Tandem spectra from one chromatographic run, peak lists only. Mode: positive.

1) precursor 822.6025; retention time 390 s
strong (>30%): 87.040 108.080 117.086 137.105 175.132 204.153 233.176 262.195 291.217 349.262
medium (5-30%): 101.089 115.072 157.120 231.158

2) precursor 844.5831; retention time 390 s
strong (>30%): 844.580
medium (5-30%): 483.212 841.545 842.093 842.612
weak (<5%): 101.092 223.126 274.197 337.113 579.031 694.346 794.564 796.122 840.550

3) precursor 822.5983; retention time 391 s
strong (>30%): 87.040 101.092 117.088 175.132 204.152 233.175 262.192
medium (5-30%): 108.080 157.121 166.128 195.147 224.168 231.160 291.219

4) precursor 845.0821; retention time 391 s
strong (>30%): 845.081
medium (5-30%): 234.179 447.303 842.616 843.574
weak (<5%): 273.192 353.134 384.275 389.773 505.360 563.374 806.141 826.714 842.084

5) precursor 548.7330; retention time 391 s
strong (>30%): 108.082 117.090 175.132
medium (5-30%): 115.072 137.102 165.019 174.073 191.195 291.218 312.326 388.102 466.665 494.013 533.587

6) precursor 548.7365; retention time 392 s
strong (>30%): 117.087 123.071 175.125 196.148 337.104
medium (5-30%): 87.025 87.042 108.083 117.962 123.116 166.125 313.207 316.950 489.430

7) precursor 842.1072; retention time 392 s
strong (>30%): 99.075 157.138 178.902 208.084 215.147 235.159 279.112 301.696 361.133 395.031 682.633 737.507 834.100 839.715

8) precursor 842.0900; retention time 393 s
strong (>30%): 153.084 175.114 186.122 257.946 313.198 331.220 403.280 450.029 581.393 621.929 784.524 839.708 840.538 842.097

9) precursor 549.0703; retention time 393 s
strong (>30%): 97.059 99.077 108.082 133.077 137.105 166.127 281.224 283.256 307.193 367.261 384.079 479.052 525.392 547.268

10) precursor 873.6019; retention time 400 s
strong (>30%): 873.599
medium (5-30%): 217.100 273.179 363.280 373.105 389.258 406.117 523.314 608.055 612.909 621.413 721.549 737.483 871.623

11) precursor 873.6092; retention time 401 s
strong (>30%): 873.605
medium (5-30%): 186.127 313.206 563.380 622.428 737.517 822.247 871.130 871.178 871.615
weak (<5%): 235.046 360.250 446.320 681.498

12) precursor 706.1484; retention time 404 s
strong (>30%): 365.136 706.152
medium (5-30%): 108.083 166.126 175.131 177.131 193.780 204.154 363.912 407.084 409.271 503.160 599.438 704.554

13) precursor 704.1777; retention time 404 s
strong (>30%): 108.082 155.079 157.118 166.124 175.131 204.150 237.223 292.222 325.288 349.261 351.239 365.142 371.155 527.425

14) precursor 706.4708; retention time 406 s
strong (>30%): 706.479
medium (5-30%): 81.025 117.090 233.177 265.166 266.869 314.198 331.220 365.137 366.134 465.211 505.330 667.039 704.588

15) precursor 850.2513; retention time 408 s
strong (>30%): 355.072 371.100 445.122
medium (5-30%): 175.131 223.065 281.050 297.079 356.067 359.029 372.104 373.095 429.089 446.125 850.248

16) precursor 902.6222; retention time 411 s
strong (>30%): 902.624
medium (5-30%): 127.061 175.130 195.147 233.179 432.084 613.732 807.335 828.161 839.106 841.632 851.496 898.285 900.640

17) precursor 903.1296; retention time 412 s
strong (>30%): 903.121
medium (5-30%): 122.059 157.084 621.514 679.456 900.131 901.142 901.579
weak (<5%): 101.090 302.215 337.275 447.320 797.559 898.702

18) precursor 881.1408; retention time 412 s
strong (>30%): 99.075 117.087 175.130 233.175 262.194 291.217 320.238
medium (5-30%): 87.040 115.069 217.104 234.178 349.262 425.312 657.477

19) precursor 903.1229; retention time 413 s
strong (>30%): 903.128
medium (5-30%): 101.093 186.116 263.238 285.019 836.962 853.613 899.600 900.135 900.651 901.147 901.621
weak (<5%): 331.744 793.519

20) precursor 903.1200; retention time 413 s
strong (>30%): 903.124
medium (5-30%): 737.490 900.641 901.143 901.582 901.615
weak (<5%): 173.116 186.120 193.123 315.123 316.219 331.245 398.412 900.149

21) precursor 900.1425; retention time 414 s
strong (>30%): 186.119 215.147 226.029 291.220 349.248 403.282 447.320 563.356 679.441 681.466 735.120 819.027 853.570 897.582

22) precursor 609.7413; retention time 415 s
strong (>30%): 609.747
medium (5-30%): 137.100 195.154 222.132 246.022 253.019 267.137 267.827 302.204 305.869 328.176 355.074 437.217 607.694

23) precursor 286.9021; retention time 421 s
strong (>30%): 251.906 261.893 263.888
medium (5-30%): 210.888 230.889 233.895 238.881 243.881 252.906 256.890 262.894 279.908 280.905 281.901

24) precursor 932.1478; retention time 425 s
strong (>30%): 932.145
medium (5-30%): 117.088 156.078 289.841 390.253 439.223 447.296 456.234 679.445 851.012 873.904 929.167 929.667 930.633

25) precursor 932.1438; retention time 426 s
strong (>30%): 932.143
medium (5-30%): 115.081 233.171 273.202 333.075 365.122 474.066 476.356 621.395 632.750 679.470 795.533 929.583 930.176

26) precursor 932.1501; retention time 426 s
strong (>30%): 932.142
medium (5-30%): 371.235 447.297 493.807 537.035 924.263 929.043 929.154 929.219 929.655 930.564
weak (<5%): 101.092 415.985 536.440

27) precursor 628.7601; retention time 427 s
strong (>30%): 628.752
medium (5-30%): 108.085 179.060 203.091 233.175 273.185 407.184 409.271 460.978 483.352 505.333 539.278 558.010 625.028

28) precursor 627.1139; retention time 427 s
strong (>30%): 624.033
medium (5-30%): 117.089 261.136 623.039 625.036

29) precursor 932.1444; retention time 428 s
strong (>30%): 932.145
medium (5-30%): 929.162 929.673 930.175
weak (<5%): 183.045 195.117 206.134 331.219 435.233 447.297 505.327 649.598 907.527 930.509

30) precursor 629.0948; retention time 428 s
strong (>30%): 629.093
medium (5-30%): 81.065 101.092 108.082 125.126 165.055 186.133 188.993 224.170 233.172 393.014 416.267 523.485 554.371

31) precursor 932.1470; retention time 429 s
strong (>30%): 932.154
medium (5-30%): 621.963 929.175 929.659 930.170 930.635
weak (<5%): 157.118 215.142 230.154 331.211 460.055 621.419 679.455 914.048

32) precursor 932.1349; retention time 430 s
strong (>30%): 171.977 251.273 273.186 775.434 795.541 929.156 929.686
medium (5-30%): 270.992 290.154 331.735 418.260 605.047 896.725 930.159

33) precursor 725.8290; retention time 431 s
strong (>30%): 663.452 725.824
medium (5-30%): 117.087 157.120 175.133 233.176 349.255 551.347 552.343 607.385 664.443 665.473 722.505 724.187

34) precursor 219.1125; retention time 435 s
strong (>30%): 135.923 149.059 153.933 176.951 190.105 194.965 217.107 219.113
medium (5-30%): 94.937 159.151 160.970 190.034 195.958 197.971

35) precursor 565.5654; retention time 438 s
strong (>30%): 282.280 299.302 310.313 327.337
medium (5-30%): 184.070 237.120 245.013 281.299 283.278 305.191 311.148 362.073 391.693 462.862

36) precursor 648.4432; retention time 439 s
strong (>30%): 115.070 337.106 648.436
medium (5-30%): 176.138 210.966 261.145 291.222 338.041 338.104 409.775 467.316 496.830 627.028 640.473

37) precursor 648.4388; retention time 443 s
strong (>30%): 337.109 648.442
medium (5-30%): 99.076 108.082 146.106 175.131 215.150 233.111 233.171 236.058 329.188 338.117 437.217 639.724

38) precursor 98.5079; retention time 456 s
strong (>30%): 86.999 96.005
medium (5-30%): 90.944 97.000

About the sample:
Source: Homo sapiens
Instrument: maXis
Study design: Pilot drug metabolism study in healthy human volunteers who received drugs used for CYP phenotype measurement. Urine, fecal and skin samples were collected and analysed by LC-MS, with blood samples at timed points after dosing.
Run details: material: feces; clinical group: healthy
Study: DrugMetabolism
Keywords: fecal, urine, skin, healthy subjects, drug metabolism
